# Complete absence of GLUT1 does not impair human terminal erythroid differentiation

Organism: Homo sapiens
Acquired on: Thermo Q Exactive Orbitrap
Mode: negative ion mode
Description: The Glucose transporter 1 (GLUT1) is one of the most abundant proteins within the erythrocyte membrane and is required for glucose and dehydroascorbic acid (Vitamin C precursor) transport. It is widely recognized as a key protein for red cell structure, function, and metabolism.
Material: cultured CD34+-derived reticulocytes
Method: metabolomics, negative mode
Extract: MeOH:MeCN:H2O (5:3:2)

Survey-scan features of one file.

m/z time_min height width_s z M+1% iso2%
340.8953 0.64 1.3e4 3 - - -
300.1062 0.66 6.2e4 1 - - -
129.0542 0.66 6.0e4 2 - - -
87.0435 0.66 2.4e4 3 - - -
171.0419 0.66 2.1e4 1 - - -
172.9402 0.66 2.0e4 3 - - -
143.0701 0.66 1.8e4 32 - - -
240.9284 0.66 1.7e4 8 - - -
131.0699 0.66 1.4e4 2 - - -
418.9115 0.66 1.4e4 4 - - -
364.9783 0.66 1.1e4 3 - - -
382.9112 0.66 8.2e3 2 - - -
238.9311 0.66 5.4e4 8 - - -
334.9503 0.66 5.2e4 6 - - -
130.0859 0.66 4.0e4 3 - - -
336.9085 0.66 3.8e4 6 - - -
350.9241 0.66 3.8e4 7 - - -
352.9212 0.66 2.1e4 4 - - -
270.9184 0.66 1.8e4 5 - - -
432.9271 0.66 1.7e4 4 - - -
336.9472 0.66 1.6e4 4 - - -
500.9143 0.66 1.6e4 3 - - -
516.8884 0.66 1.5e4 4 - - -
448.9012 0.66 1.4e4 4 - - -
525.0145 0.66 1.4e4 2 - - -
298.9105 0.66 1.4e4 3 - - -
416.9533 0.66 1.4e4 4 - - -
514.9298 0.66 1.3e4 4 - - -
462.9167 0.66 1.2e4 4 - - -
322.9312 0.66 1.2e4 5 - - -
186.9172 0.66 1.2e4 10 - - -
256.9025 0.66 1.2e4 8 - - -
551.0319 0.66 1.1e4 3 - - -
598.8915 0.66 1.1e4 3 - - -
434.8851 0.66 1.0e4 4 - - -
502.8729 0.66 1.0e4 4 - - -
270.8795 0.66 9.8e3 9 - - -
472.8831 0.66 9.2e3 7 - - -
406.9561 0.66 8.4e3 5 - - -
471.9905 0.66 8.2e3 4 - - -
312.8642 0.66 7.7e3 2 - - -
434.9242 0.66 7.3e3 3 - - -
320.9344 0.67 4.5e4 5 - - -
254.9053 0.67 3.6e4 8 - - -
322.8926 0.67 1.9e4 8 - - -
352.8824 0.67 1.6e4 6 - - -
404.8957 0.67 1.2e4 6 - - -
308.9153 0.67 1.1e4 10 - - -
486.8990 0.67 1.1e4 5 - - -
530.9039 0.67 1.1e4 4 - - -
324.8896 0.67 1.0e4 9 - - -
532.8624 0.67 7.4e3 3 - - -
418.9738 0.68 4.1e4 5 - - -
485.0029 0.68 3.8e4 6 - - -
158.9878 0.68 3.6e4 8 - - -
469.0288 0.68 3.1e4 5 - - -
181.0083 0.68 2.4e4 5 - - -
115.9192 0.68 1.6e4 3 - - -
91.0205 0.68 1.5e4 15 - - -
732.9702 0.68 9.7e3 3 - - -
392.9403 0.68 9.6e3 4 - - -
612.9065 0.68 9.3e3 3 - - -
716.9967 0.68 8.1e3 2 - - -
470.9871 0.69 6.7e4 5 - - -
404.9581 0.69 6.1e4 5 1 11 -
99.0048 0.69 5.9e4 10 - - -
455.0134 0.69 5.7e4 5 - - -
420.9319 0.69 1.5e4 4 - - -
338.9054 0.69 1.4e4 4 - - -
240.9518 0.69 9.0e3 5 - - -
226.9359 0.69 8.2e3 5 - - -
420.8698 0.69 7.9e3 6 - - -
542.9304 0.69 7.8e3 4 - - -
212.9601 0.69 7.3e3 4 - - -
426.9819 0.70 6.5e4 4 - - -
428.9402 0.70 6.5e4 5 - - -
440.9976 0.70 6.4e4 4 1 12 -
524.9587 0.70 6.2e4 4 - - -
554.9483 0.70 5.1e4 4 - - -
458.9300 0.70 5.1e4 5 - - -
510.9430 0.70 5.1e4 5 - - -
538.9746 0.70 5.0e4 4 - - -
552.9903 0.70 4.6e4 5 1 12 -
412.9664 0.70 4.5e4 5 - - -
486.9612 0.70 4.5e4 4 - - -
568.9640 0.70 3.8e4 4 - - -
622.9360 0.70 3.7e4 4 - - -
636.9518 0.70 3.1e4 4 - - -
508.9847 0.70 3.0e4 4 - - -
606.9620 0.70 3.0e4 4 - - -
620.9777 0.70 3.0e4 4 - - -
592.9465 0.70 2.7e4 4 - - -
523.0003 0.70 2.7e4 4 - - -
556.9064 0.70 2.6e4 4 - - -
537.0162 0.70 2.3e4 4 - - -
494.9691 0.70 2.3e4 3 - - -
650.9674 0.70 2.2e4 4 - - -
584.9380 0.70 2.2e4 4 - - -
634.9932 0.70 2.1e4 5 - - -
500.9769 0.70 2.1e4 5 - - -
567.0059 0.70 2.0e4 5 - - -
480.9535 0.70 1.8e4 5 - - -
582.9794 0.70 1.8e4 5 - - -
624.8943 0.70 1.8e4 4 - - -
474.9034 0.70 1.8e4 4 - - -
652.9258 0.70 1.7e4 4 - - -
692.8826 0.70 1.7e4 3 - - -
564.9149 0.70 1.6e4 4 - - -
678.8665 0.70 1.6e4 3 - - -
662.8929 0.70 1.5e4 4 - - -
488.9194 0.70 1.5e4 5 - - -
718.9550 0.70 1.5e4 4 - - -
688.9660 0.70 1.4e4 4 - - -
660.9354 0.70 1.4e4 4 - - -
720.9136 0.70 1.3e4 5 - - -
702.9808 0.70 1.3e4 3 - - -
502.9350 0.70 1.3e4 5 - - -
666.9416 0.70 1.3e4 4 - - -
590.9876 0.70 1.2e4 3 - - -
674.9505 0.70 1.1e4 4 - - -
734.9290 0.70 1.0e4 3 - - -
758.9122 0.70 1.0e4 2 - - -
488.8573 0.70 1.0e4 8 - - -
576.9723 0.70 9.6e3 3 - - -
654.8843 0.70 9.4e3 3 - - -
649.0089 0.70 9.3e3 3 - - -
786.9428 0.70 9.1e3 2 - - -
772.9277 0.70 9.1e3 2 - - -
556.9462 0.70 8.8e3 2 - - -
619.0194 0.70 8.7e3 3 - - -
640.8686 0.70 8.7e3 3 - - -
265.9377 0.70 8.5e3 5 - - -
788.9011 0.70 8.4e3 3 - - -
430.9351 0.70 8.0e3 5 - - -
572.8803 0.70 8.0e3 4 - - -
382.9560 0.70 7.8e3 7 - - -
514.8985 0.70 7.8e3 4 - - -
736.8878 0.70 7.3e3 2 - - -
413.0026 0.70 6.9e3 2 - - -
526.9560 0.70 6.6e3 3 - - -
226.9759 0.70 6.6e3 4 - - -
562.9354 0.70 5.4e3 2 - - -
586.8341 0.70 4.8e3 3 - - -
390.9426 0.71 6.7e4 5 1 10 -
376.9269 0.71 5.9e4 6 1 11 16
472.9454 0.71 5.6e4 5 1 14 17
362.9114 0.71 5.4e4 6 - - -
540.9328 0.71 5.1e4 5 - - -
526.9169 0.71 5.0e4 4 - - -
308.9395 0.71 4.4e4 6 - - -
414.9248 0.71 4.3e4 6 - - -
496.9276 0.71 4.1e4 5 - - -
322.9551 0.71 4.0e4 6 - - -
512.9014 0.71 3.8e4 4 - - -
444.9142 0.71 3.8e4 6 - - -
430.8986 0.71 3.1e4 5 - - -
608.9205 0.71 2.9e4 4 - - -
482.9120 0.71 2.9e4 5 - - -
398.9506 0.71 2.9e4 6 - - -
498.8859 0.71 2.7e4 7 - - -
336.9709 0.71 2.7e4 6 - - -
594.9047 0.71 2.7e4 4 - - -
570.9222 0.71 2.5e4 4 - - -
580.8889 0.71 2.3e4 4 - - -
638.9102 0.71 2.2e4 5 - - -
578.9306 0.71 2.1e4 5 - - -
542.8908 0.71 2.0e4 5 - - -
528.8753 0.71 2.0e4 5 - - -
330.9997 0.71 1.8e4 6 - - -
704.9397 0.71 1.8e4 4 - - -
316.9840 0.71 1.8e4 7 - - -
566.8730 0.71 1.8e4 5 - - -
690.9245 0.71 1.7e4 4 - - -
610.8786 0.71 1.6e4 4 - - -
706.8981 0.71 1.6e4 4 - - -
676.9088 0.71 1.5e4 4 - - -
384.9351 0.71 1.5e4 6 - - -
460.8880 0.71 1.5e4 6 - - -
406.9163 0.71 1.4e4 5 - - -
596.8630 0.71 1.4e4 6 - - -
468.8959 0.71 1.3e4 7 - - -
648.8772 0.71 1.3e4 4 - - -
605.0037 0.71 1.2e4 4 - - -
392.9008 0.71 1.2e4 5 - - -
582.8473 0.71 1.2e4 6 - - -
466.9380 0.71 1.2e4 6 - - -
213.0849 0.71 1.1e4 8 - - -
634.8610 0.71 9.8e3 5 - - -
550.8995 0.71 9.6e3 6 - - -
664.8513 0.71 9.3e3 6 - - -
646.9197 0.71 9.1e3 3 - - -
562.9568 0.71 9.0e3 3 - - -
512.9385 0.71 8.2e3 4 - - -
650.8361 0.71 8.0e3 5 - - -
528.9137 0.71 8.0e3 3 - - -
516.9504 0.71 7.5e3 3 - - -
632.8804 0.71 7.2e3 3 - - -
322.9945 0.71 7.2e3 3 - - -
578.9095 0.71 7.1e3 3 - - -
774.8862 0.71 7.1e3 3 - - -
